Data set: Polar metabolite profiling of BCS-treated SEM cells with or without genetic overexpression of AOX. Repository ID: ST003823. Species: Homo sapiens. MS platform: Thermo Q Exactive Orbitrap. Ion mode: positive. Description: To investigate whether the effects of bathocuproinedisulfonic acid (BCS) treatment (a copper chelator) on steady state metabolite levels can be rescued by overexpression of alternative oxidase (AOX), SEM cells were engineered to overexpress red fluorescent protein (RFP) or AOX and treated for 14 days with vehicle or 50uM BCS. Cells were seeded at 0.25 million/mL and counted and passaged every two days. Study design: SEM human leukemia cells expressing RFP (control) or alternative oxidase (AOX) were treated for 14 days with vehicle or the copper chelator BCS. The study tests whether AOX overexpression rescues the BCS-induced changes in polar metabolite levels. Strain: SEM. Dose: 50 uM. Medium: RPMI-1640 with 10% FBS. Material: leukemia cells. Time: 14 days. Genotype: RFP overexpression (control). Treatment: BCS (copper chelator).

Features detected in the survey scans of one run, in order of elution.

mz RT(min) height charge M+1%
353.092 11.20 5.5e5 1 12
116.034 11.20 3.8e5 - -
74.023 11.20 2.1e5 - -
131.045 11.20 2.0e5 - -
391.041 11.20 1.3e5 - -
178.048 11.20 9.6e4 - -
882.050 11.20 9.3e4 - -
343.038 11.20 9.2e4 - -
175.180 11.20 8.9e4 - -
252.997 11.20 6.1e4 - -
321.056 11.20 5.8e4 - -
281.098 11.20 5.8e4 - -
255.027 11.20 5.1e4 - -
898.029 11.20 4.9e4 - -
156.026 11.23 3.0e5 - -
375.061 11.23 9.9e4 - -
397.055 11.23 7.6e4 - -
266.087 11.23 6.6e4 - -
211.096 11.23 6.6e4 - -
567.080 11.23 6.4e4 - -
200.029 11.23 6.0e4 - -
450.017 11.23 5.8e4 - -
261.036 11.23 5.8e4 - -
177.112 11.23 5.8e4 - -
589.949 11.23 5.3e4 - -
196.126 11.23 5.2e4 - -
310.221 11.23 5.1e4 - -
386.045 11.23 5.0e4 - -
217.004 11.23 4.8e4 - -
319.112 11.23 4.1e4 - -
157.060 11.23 4.0e4 - -
464.371 11.23 3.9e4 - -
727.990 11.25 9.1e4 1 34
397.042 11.25 5.2e4 - -
140.126 11.25 4.1e4 - -
362.118 11.28 3.6e5 1 14
221.014 11.28 1.4e5 - -
427.092 11.28 7.7e4 - -
399.142 11.28 4.0e4 - -
431.100 11.30 1.9e5 - -
